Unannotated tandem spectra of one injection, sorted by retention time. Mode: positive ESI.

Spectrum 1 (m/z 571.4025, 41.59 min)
peak 341.413 17.5; peak 371.341 10.4; peak 372.374 13.5; peak 439.249 9.6; peak 441.244 8.7; peak 454.489 8.2; peak 497.470 9.8; peak 510.978 16.9; peak 513.260 20.2; peak 515.497 18.4; peak 552.701 36.9; peak 553.543 100.0; peak 554.442 53.8; peak 563.043 40.4

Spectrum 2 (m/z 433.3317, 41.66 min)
peak 85.107 29.9; peak 127.103 77.3; peak 141.162 70.5; peak 149.104 6.6; peak 275.102 100.0; peak 288.119 6.0; peak 289.163 99.5; peak 293.210 46.3; peak 307.261 43.4; peak 321.030 35.7; peak 322.969 25.6; peak 349.378 6.6; peak 375.451 9.8; peak 415.473 33.1

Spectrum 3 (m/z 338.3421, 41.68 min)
peak 97.094 2.2; peak 155.946 2.4; peak 170.138 3.8; peak 184.193 4.4; peak 198.173 4.9; peak 212.199 6.4; peak 226.259 10.1; peak 240.293 10.9; peak 254.274 9.8; peak 268.295 11.5; peak 282.277 7.0; peak 303.348 50.5; peak 321.374 100.0

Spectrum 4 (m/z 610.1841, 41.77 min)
peak 149.045 15.8; peak 167.055 5.0; peak 221.084 24.0; peak 225.043 2.7; peak 239.095 16.1; peak 266.999 3.4; peak 281.051 11.8; peak 285.010 26.5; peak 299.062 21.0; peak 344.976 4.8; peak 355.070 100.0; peak 400.985 10.1; peak 415.036 10.6; peak 418.995 7.6

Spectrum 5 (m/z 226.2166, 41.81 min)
peak 86.076 12.7; peak 100.140 14.4; peak 123.116 3.1; peak 141.177 14.9; peak 142.159 5.3; peak 150.158 19.8; peak 154.200 3.1; peak 166.048 48.9; peak 167.105 100.0; peak 168.200 7.7; peak 180.172 6.7; peak 182.214 2.4; peak 184.201 2.9; peak 208.239 44.9

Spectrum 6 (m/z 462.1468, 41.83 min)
peak 402.352 2.2; peak 403.357 2.6; peak 404.329 4.1; peak 405.395 2.2; peak 406.412 2.1; peak 429.502 2.3; peak 443.453 10.0; peak 445.194 100.0; peak 445.875 2.0

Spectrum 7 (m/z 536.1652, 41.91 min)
peak 104.107 4.9; peak 149.045 49.0; peak 167.055 15.4; peak 221.084 10.1; peak 223.063 9.8; peak 225.042 3.3; peak 239.095 6.8; peak 281.051 58.0; peak 299.062 100.0; peak 326.965 4.5; peak 341.018 7.8; peak 344.976 20.3; peak 359.029 15.7; peak 415.036 47.0

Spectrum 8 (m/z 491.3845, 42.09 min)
peak 210.158 2.7; peak 287.181 3.1; peak 361.295 2.9; peak 403.145 7.7; peak 407.318 4.0; peak 431.417 16.7; peak 433.476 13.2; peak 434.471 4.1; peak 455.476 8.5; peak 459.442 2.6; peak 472.688 3.9; peak 473.479 100.0; peak 474.228 10.5; peak 482.862 8.3

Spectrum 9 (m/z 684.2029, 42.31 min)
peak 149.045 30.6; peak 167.055 7.8; peak 184.073 11.8; peak 221.084 30.9; peak 225.043 29.7; peak 239.095 17.9; peak 281.051 10.2; peak 285.009 21.2; peak 299.061 15.7; peak 341.017 48.7; peak 355.070 54.8; peak 359.028 100.0; peak 400.984 9.3; peak 429.088 27.1

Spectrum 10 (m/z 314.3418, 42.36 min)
peak 69.090 20.0; peak 111.075 16.3; peak 123.034 5.4; peak 130.045 4.0; peak 148.100 4.0; peak 164.179 9.0; peak 177.794 3.7; peak 182.137 22.2; peak 203.945 5.0; peak 240.102 25.2; peak 254.295 23.4; peak 272.298 18.8; peak 285.780 21.7; peak 297.361 100.0

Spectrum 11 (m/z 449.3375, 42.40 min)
peak 109.126 4.5; peak 123.029 9.6; peak 151.134 3.4; peak 165.176 4.8; peak 323.315 4.4; peak 361.425 5.6; peak 389.354 6.5; peak 393.306 12.8; peak 403.474 6.0; peak 405.391 4.4; peak 413.373 6.8; peak 431.449 100.0; peak 432.406 7.4; peak 433.154 7.6

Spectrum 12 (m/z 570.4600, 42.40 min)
peak 123.117 46.7; peak 124.120 20.2; peak 241.143 2.2; peak 311.294 4.9; peak 312.297 6.9; peak 313.301 2.2; peak 328.321 4.3; peak 329.324 7.6; peak 340.356 2.3; peak 368.352 43.2; peak 369.355 100.0; peak 370.358 45.4; peak 395.370 4.6; peak 570.459 71.1

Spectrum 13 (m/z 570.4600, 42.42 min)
peak 311.331 2.4; peak 312.319 3.5; peak 328.403 2.2; peak 368.421 46.0; peak 369.400 100.0; peak 370.374 29.2; peak 451.485 3.3

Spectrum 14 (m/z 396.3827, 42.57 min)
peak 111.094 5.4; peak 129.083 8.8; peak 268.336 37.9; peak 340.391 5.1; peak 360.373 6.8; peak 368.434 22.9; peak 378.446 100.0

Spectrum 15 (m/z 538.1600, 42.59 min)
peak 149.045 69.2; peak 151.042 19.2; peak 167.055 23.4; peak 281.051 48.9; peak 282.051 22.5; peak 283.048 55.3; peak 299.061 85.5; peak 300.062 41.1; peak 301.059 100.0; peak 346.974 17.8; peak 361.025 22.6; peak 416.036 14.0; peak 417.034 95.1; peak 505.105 16.0

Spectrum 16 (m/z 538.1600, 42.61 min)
peak 281.061 7.0; peak 282.143 4.1; peak 283.121 9.2; peak 505.222 35.4; peak 519.623 5.3; peak 521.149 100.0; peak 521.852 3.8

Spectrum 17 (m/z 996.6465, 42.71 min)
peak 227.174 15.8; peak 255.209 15.9; peak 712.445 14.9; peak 786.555 16.9; peak 820.604 17.1; peak 834.894 32.6; peak 853.842 17.3; peak 854.494 21.0; peak 875.755 15.0; peak 892.679 16.5; peak 911.623 41.2; peak 953.348 15.5; peak 978.750 100.0; peak 979.791 21.8

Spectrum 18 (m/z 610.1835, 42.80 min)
peak 149.045 15.9; peak 167.055 5.4; peak 221.084 24.2; peak 227.200 14.1; peak 239.095 14.4; peak 255.231 11.9; peak 281.051 12.5; peak 283.263 14.8; peak 285.009 26.6; peak 299.062 20.6; peak 355.070 100.0; peak 400.985 10.4; peak 415.036 9.1; peak 418.995 7.2

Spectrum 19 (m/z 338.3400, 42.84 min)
peak 111.099 2.2; peak 125.156 2.1; peak 149.114 2.5; peak 170.207 2.1; peak 184.186 3.0; peak 226.282 4.4; peak 268.292 5.8; peak 303.346 45.1; peak 303.986 3.3; peak 320.380 9.1; peak 321.397 100.0

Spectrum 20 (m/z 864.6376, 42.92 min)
peak 227.207 71.6; peak 228.022 3.8; peak 255.254 100.0; peak 256.011 2.4; peak 463.311 15.6; peak 487.491 4.1; peak 509.298 48.0; peak 515.471 3.7; peak 805.524 7.2; peak 846.005 2.0; peak 846.840 9.9; peak 847.768 36.3

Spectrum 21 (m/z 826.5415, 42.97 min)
peak 184.069 68.2; peak 584.711 9.2; peak 627.780 12.9; peak 641.611 27.7; peak 691.303 8.3; peak 725.698 9.7; peak 739.567 29.5; peak 741.634 24.0; peak 767.571 51.6; peak 770.548 14.2; peak 790.591 11.6; peak 792.708 15.4; peak 808.698 100.0; peak 809.500 17.3

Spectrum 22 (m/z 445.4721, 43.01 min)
peak 132.112 69.5; peak 287.236 3.0; peak 289.173 3.1; peak 307.214 9.7; peak 319.332 2.3; peak 341.018 4.4; peak 387.313 2.0; peak 427.440 11.2; peak 429.106 100.0; peak 430.107 3.1

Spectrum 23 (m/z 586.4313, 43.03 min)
peak 341.261 11.0; peak 455.469 11.8; peak 497.065 8.4; peak 501.399 7.9; peak 525.522 6.8; peak 526.466 8.9; peak 527.387 9.6; peak 528.471 17.4; peak 530.540 27.2; peak 540.627 7.2; peak 551.456 15.5; peak 568.543 100.0; peak 569.566 71.4; peak 577.608 7.1

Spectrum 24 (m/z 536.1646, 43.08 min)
peak 104.107 4.6; peak 149.045 54.3; peak 167.055 15.6; peak 221.084 10.5; peak 223.063 10.1; peak 225.042 4.3; peak 239.094 6.7; peak 281.051 58.3; peak 299.061 100.0; peak 326.965 5.2; peak 341.017 8.2; peak 344.976 24.5; peak 359.028 15.6; peak 415.036 37.8

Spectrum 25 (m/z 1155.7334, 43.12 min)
peak 661.618 58.4; peak 675.392 30.8; peak 763.679 29.6; peak 819.862 32.3; peak 821.195 34.9; peak 865.985 67.0; peak 903.774 23.7; peak 911.440 40.1; peak 963.374 30.3; peak 1005.169 64.1; peak 1068.567 27.7; peak 1071.064 100.0; peak 1092.866 26.7; peak 1138.331 87.8

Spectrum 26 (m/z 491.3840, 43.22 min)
peak 123.158 4.4; peak 403.163 6.9; peak 417.400 5.2; peak 431.426 33.2; peak 432.828 6.9; peak 433.533 10.9; peak 434.523 5.7; peak 445.472 6.0; peak 455.353 9.4; peak 459.511 4.6; peak 463.482 4.8; peak 473.453 100.0; peak 474.437 15.7; peak 483.129 4.5

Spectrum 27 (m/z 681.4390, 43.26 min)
peak 109.101 7.0; peak 124.998 7.5; peak 146.981 8.9; peak 184.073 100.0; peak 185.076 9.4; peak 255.118 8.5; peak 283.261 18.3; peak 307.109 18.2; peak 340.358 10.3; peak 363.172 23.0; peak 556.474 22.2; peak 557.470 27.8; peak 563.645 7.4; peak 593.321 7.1

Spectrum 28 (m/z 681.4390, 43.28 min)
peak 556.592 65.2; peak 557.511 100.0; peak 569.468 18.0; peak 604.839 20.7; peak 618.652 19.7; peak 621.367 28.2; peak 623.558 25.1; peak 625.505 34.3; peak 638.686 17.2; peak 649.621 17.5; peak 662.692 19.6; peak 663.565 92.4; peak 664.554 54.0; peak 673.624 22.7

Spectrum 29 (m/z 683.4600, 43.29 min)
peak 132.138 13.4; peak 184.073 9.2; peak 255.122 8.6; peak 264.269 9.0; peak 283.264 11.4; peak 311.177 8.5; peak 311.297 11.4; peak 314.341 40.4; peak 370.404 70.1; peak 500.434 8.7; peak 552.606 100.0; peak 558.477 8.6; peak 624.443 7.5; peak 667.322 6.8

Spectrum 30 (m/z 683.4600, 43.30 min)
peak 370.452 47.5; peak 429.215 25.4; peak 550.767 13.6; peak 551.698 17.1; peak 552.728 100.0; peak 558.657 12.9; peak 609.433 19.2; peak 623.574 24.6; peak 624.669 31.4; peak 625.557 21.4; peak 647.845 16.9; peak 664.755 32.2; peak 665.615 71.7; peak 666.550 31.5

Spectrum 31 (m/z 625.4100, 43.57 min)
peak 91.054 100.0; peak 95.049 2.9; peak 95.086 3.4; peak 105.034 14.4; peak 105.070 4.0; peak 111.044 8.3; peak 171.080 3.8; peak 173.096 4.1; peak 201.091 3.3; peak 331.130 5.5; peak 387.193 4.5; peak 512.262 3.5; peak 513.267 6.4; peak 569.329 4.5

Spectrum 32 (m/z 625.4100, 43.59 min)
peak 201.136 4.2; peak 251.116 9.5; peak 341.248 8.7; peak 387.234 7.4; peak 411.380 8.0; peak 503.500 8.2; peak 513.479 4.1; peak 515.432 26.2; peak 517.436 39.2; peak 533.443 43.7; peak 568.478 8.0; peak 569.446 39.7; peak 607.509 100.0; peak 608.435 5.3

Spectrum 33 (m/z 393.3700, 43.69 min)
peak 183.094 7.0; peak 239.188 9.6; peak 249.262 9.3; peak 253.170 8.6; peak 267.222 11.1; peak 281.189 12.0; peak 295.256 11.6; peak 309.275 16.6; peak 323.277 10.0; peak 337.331 9.1; peak 347.366 10.3; peak 357.345 12.0; peak 375.354 100.0; peak 393.367 56.9

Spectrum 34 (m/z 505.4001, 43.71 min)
peak 281.108 4.7; peak 283.100 6.8; peak 407.306 7.5; peak 417.202 9.9; peak 431.449 3.8; peak 445.456 14.6; peak 446.935 4.2; peak 449.410 6.8; peak 459.472 8.9; peak 469.530 9.7; peak 487.469 100.0; peak 488.411 13.0; peak 496.905 12.3; peak 497.510 5.1

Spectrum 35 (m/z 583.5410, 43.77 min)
peak 270.239 40.1; peak 271.224 5.5; peak 341.380 100.0; peak 342.212 4.6; peak 359.428 3.4; peak 472.530 3.1; peak 523.391 6.5; peak 524.396 3.3; peak 525.549 6.0; peak 527.399 11.3; peak 564.613 6.6; peak 565.639 95.3; peak 566.654 35.7

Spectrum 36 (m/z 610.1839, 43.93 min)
peak 149.045 16.1; peak 167.055 4.2; peak 221.084 25.0; peak 239.094 15.9; peak 266.999 3.4; peak 281.051 12.2; peak 285.009 27.4; peak 299.061 23.0; peak 344.976 4.6; peak 355.069 100.0; peak 400.984 11.0; peak 415.036 10.4; peak 418.995 7.4; peak 489.056 2.6

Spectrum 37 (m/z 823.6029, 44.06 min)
peak 123.117 13.5; peak 166.159 2.4; peak 184.073 5.1; peak 202.107 13.9; peak 283.263 4.7; peak 284.185 18.0; peak 324.216 3.2; peak 340.321 100.0; peak 366.337 5.0; peak 402.212 9.9; peak 422.398 3.2; peak 623.498 34.1; peak 705.576 4.0; peak 823.603 44.0

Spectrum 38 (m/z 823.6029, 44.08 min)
peak 202.028 3.0; peak 283.335 8.1; peak 284.167 16.7; peak 340.317 64.8; peak 366.448 3.1; peak 402.215 15.7; peak 422.415 3.1; peak 567.392 8.1; peak 583.560 4.4; peak 623.565 100.0; peak 649.667 2.8; peak 705.684 21.8; peak 723.594 21.0; peak 805.625 4.8

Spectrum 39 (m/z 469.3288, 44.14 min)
peak 329.181 96.1; peak 330.241 14.1; peak 339.112 9.1; peak 381.444 10.7; peak 385.369 10.2; peak 409.383 22.2; peak 412.718 8.4; peak 413.455 7.9; peak 423.427 7.7; peak 427.381 10.2; peak 450.664 35.8; peak 451.501 100.0; peak 452.540 68.5; peak 461.007 10.8

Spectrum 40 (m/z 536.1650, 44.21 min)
peak 149.045 48.9; peak 167.055 15.9; peak 221.084 9.9; peak 223.063 10.0; peak 225.043 3.4; peak 239.095 6.5; peak 281.051 59.2; peak 299.062 100.0; peak 326.966 4.8; peak 341.018 7.5; peak 344.976 19.6; peak 359.029 15.8; peak 415.036 43.2; peak 503.107 3.1

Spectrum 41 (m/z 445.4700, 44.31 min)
peak 132.112 90.3; peak 139.094 7.5; peak 141.182 3.8; peak 177.146 2.5; peak 287.104 6.5; peak 289.302 7.3; peak 307.262 7.2; peak 315.011 4.0; peak 328.346 4.4; peak 341.156 4.0; peak 389.286 22.4; peak 427.409 17.6; peak 428.504 5.3; peak 429.166 100.0

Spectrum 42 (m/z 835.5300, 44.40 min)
peak 120.966 6.8; peak 124.937 7.3; peak 142.949 7.8; peak 146.981 13.6; peak 149.045 9.2; peak 184.073 100.0; peak 185.076 8.1; peak 207.997 7.3; peak 463.218 14.3; peak 464.225 13.1; peak 465.232 7.1; peak 652.499 14.7; peak 652.615 9.6; peak 748.490 56.9

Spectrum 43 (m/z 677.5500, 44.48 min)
peak 125.000 2.4; peak 184.073 100.0; peak 185.077 28.1; peak 186.077 12.8

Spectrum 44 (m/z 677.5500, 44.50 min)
peak 184.052 100.0; peak 185.044 35.3; peak 186.020 14.9; peak 499.431 2.1; peak 555.502 9.6; peak 617.612 2.7; peak 621.513 12.0; peak 659.650 25.9

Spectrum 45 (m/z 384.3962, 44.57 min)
peak 95.086 3.8; peak 97.101 5.3; peak 109.101 4.4; peak 111.116 4.3; peak 254.248 4.0; peak 272.295 4.1; peak 300.326 3.9; peak 323.330 80.6; peak 338.343 12.2; peak 338.374 11.2; peak 354.371 4.9; peak 356.356 12.6; peak 366.372 100.0; peak 367.357 9.8

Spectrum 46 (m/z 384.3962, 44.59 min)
peak 300.376 2.3; peak 323.387 18.9; peak 349.216 2.9; peak 366.428 100.0; peak 367.341 23.7

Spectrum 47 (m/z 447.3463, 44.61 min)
peak 85.070 19.3; peak 99.109 15.6; peak 141.108 85.9; peak 149.004 5.2; peak 167.040 3.9; peak 288.068 5.6; peak 289.141 84.2; peak 307.203 100.0; peak 429.417 2.6; peak 431.226 6.8

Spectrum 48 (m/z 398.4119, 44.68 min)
peak 113.147 3.0; peak 199.190 3.4; peak 255.167 3.0; peak 272.259 2.7; peak 298.172 4.7; peak 299.179 38.6; peak 311.372 3.2; peak 314.372 3.4; peak 343.253 2.7; peak 362.876 3.8; peak 368.456 14.4; peak 371.229 2.8; peak 380.402 100.0; peak 381.341 69.0

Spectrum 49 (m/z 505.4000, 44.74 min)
peak 193.222 4.6; peak 253.242 4.8; peak 281.224 4.2; peak 283.118 4.7; peak 307.296 4.3; peak 393.485 5.2; peak 417.397 5.2; peak 431.476 7.6; peak 445.416 11.2; peak 447.789 10.7; peak 449.290 23.7; peak 487.500 100.0; peak 488.518 10.2; peak 496.979 9.1

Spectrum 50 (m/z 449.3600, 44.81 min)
peak 85.103 9.9; peak 123.076 8.7; peak 141.074 35.7; peak 142.094 27.3; peak 289.240 10.5; peak 290.171 32.0; peak 291.145 31.9; peak 307.220 12.3; peak 308.223 32.1; peak 309.213 37.1; peak 391.415 22.5; peak 413.401 9.4; peak 431.473 100.0; peak 432.984 11.1

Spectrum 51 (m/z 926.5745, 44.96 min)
peak 649.660 23.5; peak 665.831 22.1; peak 666.652 56.1; peak 697.815 21.7; peak 698.788 21.5; peak 776.620 94.0; peak 784.876 22.0; peak 838.596 37.5; peak 839.727 24.2; peak 841.698 31.1; peak 866.709 46.4; peak 868.612 68.6; peak 893.096 23.9; peak 908.682 100.0

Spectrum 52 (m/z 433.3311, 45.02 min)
peak 85.062 11.2; peak 127.038 35.1; peak 141.048 48.5; peak 149.004 37.8; peak 210.912 10.1; peak 275.120 100.0; peak 289.111 96.8; peak 293.242 20.5; peak 307.266 17.8; peak 318.909 9.4; peak 320.940 79.6; peak 322.929 54.6; peak 401.455 8.9; peak 415.444 57.5

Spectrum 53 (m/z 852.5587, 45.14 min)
peak 184.185 11.6; peak 597.913 4.3; peak 667.676 7.7; peak 697.734 6.5; peak 698.736 4.8; peak 723.712 3.7; peak 741.122 4.9; peak 765.566 100.0; peak 766.644 10.9; peak 792.633 5.3; peak 793.688 6.8; peak 816.727 4.5; peak 834.864 38.1; peak 835.707 5.8

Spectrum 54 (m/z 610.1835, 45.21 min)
peak 149.045 15.6; peak 167.055 4.8; peak 221.084 24.8; peak 239.094 15.2; peak 266.999 3.0; peak 281.051 10.9; peak 285.009 25.5; peak 299.061 22.0; peak 344.976 5.3; peak 355.069 100.0; peak 400.984 10.7; peak 415.036 10.0; peak 418.995 6.9; peak 489.055 2.8

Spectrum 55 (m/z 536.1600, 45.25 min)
peak 149.045 52.4; peak 167.055 15.4; peak 221.084 10.9; peak 223.063 9.9; peak 225.043 4.0; peak 239.095 7.2; peak 281.051 57.5; peak 299.062 100.0; peak 326.966 4.5; peak 341.018 8.9; peak 344.976 20.9; peak 359.028 16.5; peak 415.036 46.1; peak 503.105 2.8

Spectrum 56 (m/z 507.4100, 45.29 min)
peak 225.096 4.4; peak 253.113 2.8; peak 329.407 3.8; peak 433.434 5.2; peak 447.394 10.3; peak 448.446 10.0; peak 451.336 6.1; peak 461.545 10.0; peak 463.468 4.4; peak 471.539 8.4; peak 475.492 3.6; peak 477.440 3.3; peak 489.497 100.0; peak 499.055 2.7

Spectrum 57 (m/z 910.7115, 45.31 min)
peak 283.126 9.6; peak 283.978 7.5; peak 367.288 8.8; peak 431.207 9.2; peak 649.647 25.5; peak 650.648 100.0; peak 651.526 11.0; peak 813.210 13.4; peak 851.613 7.5; peak 852.714 7.7; peak 874.981 8.9; peak 875.888 10.6; peak 892.679 16.0; peak 893.848 15.7

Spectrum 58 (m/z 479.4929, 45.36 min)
peak 140.079 100.0; peak 141.136 3.7; peak 405.494 19.5; peak 419.419 8.5; peak 421.306 7.6; peak 422.453 4.1; peak 423.406 12.2; peak 433.497 35.0; peak 434.393 6.2; peak 443.542 9.1; peak 447.443 3.2; peak 460.487 5.6; peak 461.475 77.2; peak 462.401 25.7

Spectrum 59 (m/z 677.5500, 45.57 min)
peak 184.073 100.0; peak 185.077 28.1; peak 186.078 12.6

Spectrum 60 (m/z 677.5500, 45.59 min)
peak 184.055 100.0; peak 185.043 44.1; peak 186.098 14.4; peak 340.363 4.3; peak 555.477 4.6; peak 617.603 4.5; peak 619.644 3.3; peak 621.499 6.7; peak 659.636 35.3; peak 660.753 2.7

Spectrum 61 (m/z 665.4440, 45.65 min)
peak 184.086 13.2; peak 495.353 9.1; peak 521.243 8.4; peak 541.485 20.1; peak 553.428 12.9; peak 591.624 8.0; peak 605.612 20.7; peak 607.450 70.3; peak 608.574 18.9; peak 609.455 100.0; peak 630.660 19.7; peak 646.624 14.5; peak 647.568 74.3; peak 648.571 24.9

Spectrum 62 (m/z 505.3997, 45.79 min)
peak 107.949 5.7; peak 234.257 6.1; peak 392.316 7.9; peak 407.255 6.2; peak 415.247 8.8; peak 427.498 8.2; peak 429.476 6.1; peak 445.480 12.0; peak 449.540 7.6; peak 458.048 6.4; peak 464.490 6.0; peak 469.449 12.8; peak 475.953 6.3; peak 487.571 100.0

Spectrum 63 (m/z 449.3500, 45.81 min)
peak 85.116 16.7; peak 141.105 85.4; peak 142.094 56.4; peak 143.057 19.0; peak 289.177 44.3; peak 290.191 99.2; peak 291.165 100.0; peak 307.313 9.4; peak 308.213 25.9; peak 309.206 32.7; peak 389.336 8.6; peak 391.460 28.2; peak 413.427 11.9; peak 431.453 96.5

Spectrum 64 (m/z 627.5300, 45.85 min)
peak 204.177 2.3; peak 269.180 3.6; peak 270.207 4.4; peak 314.337 100.0; peak 315.135 3.0; peak 339.298 37.5; peak 340.278 82.7; peak 341.304 53.4; peak 569.583 2.6; peak 571.494 4.3; peak 609.487 5.7; peak 610.430 2.4

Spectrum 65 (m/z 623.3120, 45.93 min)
peak 249.198 4.4; peak 267.220 42.2; peak 313.332 2.6; peak 322.005 24.5; peak 511.230 2.5; peak 567.412 26.2; peak 604.697 5.6; peak 606.200 100.0

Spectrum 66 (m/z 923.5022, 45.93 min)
peak 227.200 16.9; peak 280.973 12.7; peak 298.993 100.0; peak 321.210 8.9; peak 339.289 50.8; peak 343.194 65.3; peak 361.273 6.8; peak 399.220 10.1; peak 457.202 9.2; peak 475.211 10.8; peak 479.187 7.0; peak 625.518 20.5; peak 779.451 7.6; peak 923.495 34.4

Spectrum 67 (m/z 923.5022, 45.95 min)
peak 299.005 43.8; peak 343.236 15.2; peak 457.363 6.2; peak 479.231 6.9; peak 545.296 4.0; peak 567.275 6.1; peak 585.360 5.9; peak 619.335 6.1; peak 625.604 4.2; peak 641.338 4.1; peak 663.577 100.0; peak 681.590 10.5; peak 779.625 5.1; peak 905.582 5.9

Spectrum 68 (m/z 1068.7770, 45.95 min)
peak 99.044 2.8; peak 111.044 2.7; peak 155.070 2.4; peak 227.200 97.4; peak 255.231 41.2; peak 283.263 100.0

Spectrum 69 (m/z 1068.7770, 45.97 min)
peak 227.182 33.6; peak 255.204 30.4; peak 283.234 100.0; peak 284.011 3.0; peak 309.333 2.6; peak 327.293 2.6; peak 359.323 2.7; peak 415.420 2.3; peak 469.304 2.5; peak 531.560 2.3; peak 587.341 2.3; peak 1051.814 23.4

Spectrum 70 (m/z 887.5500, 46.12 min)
peak 339.421 2.6; peak 344.326 2.3; peak 441.398 3.1; peak 625.719 27.2; peak 626.610 24.1; peak 627.603 100.0; peak 789.741 2.1; peak 802.610 4.9; peak 827.751 3.5; peak 855.715 15.9; peak 857.304 2.2; peak 869.141 2.5; peak 869.770 13.1

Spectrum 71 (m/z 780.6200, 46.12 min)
peak 184.073 49.0; peak 185.077 9.3; peak 186.078 3.4; peak 227.200 98.8; peak 255.232 100.0

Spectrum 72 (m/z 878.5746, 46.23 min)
peak 286.943 22.2; peak 596.359 20.0; peak 623.638 15.5; peak 679.500 18.7; peak 748.540 15.3; peak 766.764 20.2; peak 791.513 98.3; peak 792.802 19.1; peak 818.783 39.6; peak 820.866 14.5; peak 843.319 15.3; peak 844.845 20.9; peak 860.757 100.0; peak 861.760 25.4

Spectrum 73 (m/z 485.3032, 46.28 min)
peak 352.254 5.6; peak 359.269 10.3; peak 425.395 8.7; peak 427.022 8.2; peak 429.490 6.4; peak 439.442 8.4; peak 443.448 7.0; peak 449.476 10.4; peak 450.541 10.6; peak 453.307 6.5; peak 466.506 54.9; peak 467.476 100.0; peak 468.471 23.0; peak 476.946 12.7

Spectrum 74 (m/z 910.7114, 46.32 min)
peak 184.073 4.6; peak 283.019 100.0; peak 283.263 4.3; peak 284.022 43.4; peak 285.023 52.4; peak 286.026 5.8; peak 339.287 3.8; peak 340.294 6.0; peak 626.516 5.6; peak 627.529 3.7; peak 628.529 8.9; peak 648.496 3.9; peak 649.508 6.6; peak 650.510 13.1

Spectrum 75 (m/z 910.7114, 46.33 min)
peak 283.071 20.1; peak 284.002 4.9; peak 285.048 6.9; peak 627.700 5.4; peak 628.629 9.2; peak 647.717 4.2; peak 648.607 45.9; peak 649.578 42.5; peak 650.571 100.0; peak 651.706 8.0; peak 779.564 4.2; peak 875.905 6.0; peak 892.903 8.8; peak 893.846 6.0

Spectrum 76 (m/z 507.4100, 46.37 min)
peak 253.117 5.1; peak 309.235 3.7; peak 405.386 2.9; peak 419.430 3.2; peak 433.477 3.6; peak 447.246 7.3; peak 448.435 11.6; peak 449.521 5.6; peak 451.256 9.0; peak 471.500 11.1; peak 475.560 3.2; peak 479.567 3.0; peak 489.575 100.0; peak 490.546 6.0

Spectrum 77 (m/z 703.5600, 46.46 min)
peak 183.995 100.0; peak 185.001 24.6; peak 186.054 9.3; peak 643.647 2.9; peak 684.588 5.1; peak 685.632 13.9

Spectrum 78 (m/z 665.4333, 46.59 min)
peak 146.981 35.9; peak 149.060 5.3; peak 184.073 8.0; peak 419.400 6.0; peak 497.241 6.0; peak 501.479 4.9; peak 533.463 4.9; peak 535.296 9.4; peak 540.475 31.0; peak 541.477 100.0; peak 553.302 3.9; peak 591.359 18.9; peak 609.328 3.9; peak 647.421 18.7

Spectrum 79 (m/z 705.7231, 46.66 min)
peak 184.073 100.0; peak 185.077 18.2; peak 186.077 10.0; peak 187.081 2.0

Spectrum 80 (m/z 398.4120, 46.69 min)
peak 97.101 5.2; peak 109.101 2.8; peak 111.117 4.3; peak 213.054 2.4; peak 296.331 2.2; peak 312.361 3.5; peak 338.377 47.3; peak 356.388 100.0; peak 368.388 21.4; peak 370.330 4.7; peak 380.388 67.9

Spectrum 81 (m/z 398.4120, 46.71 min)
peak 199.203 2.6; peak 299.212 17.3; peak 324.389 4.6; peak 325.312 2.1; peak 338.402 27.9; peak 339.335 4.5; peak 340.358 3.2; peak 353.316 2.3; peak 363.422 3.5; peak 370.395 8.1; peak 380.429 100.0; peak 381.370 18.7; peak 389.999 3.2

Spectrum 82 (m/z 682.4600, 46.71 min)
peak 133.085 5.7; peak 184.073 100.0; peak 185.076 46.3; peak 186.077 57.5; peak 187.081 12.5; peak 244.168 8.6; peak 283.260 7.7; peak 340.356 8.9; peak 341.302 13.9; peak 342.146 12.1; peak 360.156 10.8; peak 398.173 12.2; peak 416.184 33.2; peak 584.460 11.9

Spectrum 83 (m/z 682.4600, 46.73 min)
peak 186.036 16.5; peak 341.372 100.0; peak 342.335 96.2; peak 343.400 32.1; peak 416.274 42.2; peak 558.535 24.3; peak 622.633 17.5; peak 624.594 36.8; peak 625.885 27.6; peak 626.569 42.7; peak 647.414 19.0; peak 664.375 93.6; peak 665.532 52.8; peak 673.486 18.2

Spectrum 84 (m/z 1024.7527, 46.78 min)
peak 99.044 2.7; peak 111.044 3.1; peak 155.070 2.7; peak 227.200 96.7; peak 255.231 68.2; peak 283.263 100.0

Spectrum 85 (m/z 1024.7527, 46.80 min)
peak 227.198 40.2; peak 255.219 41.8; peak 283.259 100.0; peak 284.044 4.2; peak 487.395 3.3; peak 515.480 2.5; peak 531.540 2.9; peak 543.549 2.7; peak 1007.193 4.4; peak 1007.866 17.7

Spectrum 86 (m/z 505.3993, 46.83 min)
peak 219.216 4.4; peak 251.123 3.9; peak 296.363 5.1; peak 339.296 6.1; peak 363.385 4.2; peak 379.366 7.0; peak 445.401 13.5; peak 447.518 11.5; peak 449.520 14.3; peak 469.564 10.1; peak 470.372 4.1; peak 487.471 100.0; peak 488.480 14.7; peak 497.131 14.7

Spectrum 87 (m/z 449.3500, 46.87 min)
peak 99.122 20.3; peak 141.153 57.4; peak 142.170 48.6; peak 143.133 15.3; peak 289.110 43.5; peak 290.179 100.0; peak 291.205 97.1; peak 307.309 11.7; peak 308.303 18.2; peak 309.239 27.2; peak 391.439 26.4; peak 393.265 8.2; peak 430.502 8.3; peak 431.519 90.5

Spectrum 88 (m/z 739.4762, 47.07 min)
peak 125.000 2.1; peak 146.982 2.2; peak 162.955 13.6; peak 184.073 100.0; peak 185.077 12.9; peak 556.442 2.3; peak 680.439 5.8

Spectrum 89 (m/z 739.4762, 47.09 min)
peak 184.009 16.9; peak 503.424 2.2; peak 556.586 6.1; peak 598.629 2.9; peak 679.747 4.0; peak 680.554 100.0; peak 681.611 3.9; peak 721.707 5.3

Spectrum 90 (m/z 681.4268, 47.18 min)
peak 184.073 75.1; peak 185.077 24.4; peak 186.077 17.1; peak 457.177 9.3; peak 481.213 11.2; peak 495.268 10.7; peak 513.239 100.0; peak 535.297 19.7; peak 537.275 29.8; peak 569.302 82.4; peak 591.360 21.8; peak 593.338 17.2; peak 625.363 21.2; peak 647.421 15.8

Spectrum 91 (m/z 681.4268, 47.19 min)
peak 184.066 2.4; peak 569.378 13.8; peak 591.499 2.9; peak 625.442 100.0; peak 626.184 5.7; peak 647.554 12.3

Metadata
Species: Homo sapiens
Instrument: LTQ Orbitrap Velos
Study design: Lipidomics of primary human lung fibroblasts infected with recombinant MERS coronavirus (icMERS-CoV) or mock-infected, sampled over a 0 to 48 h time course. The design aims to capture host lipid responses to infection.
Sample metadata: material: primary lung fibroblasts; method: lipidomics LC-MS/MS, HSST3 column, positive mode; time: 36 h; treatment: mock infection (control)
Data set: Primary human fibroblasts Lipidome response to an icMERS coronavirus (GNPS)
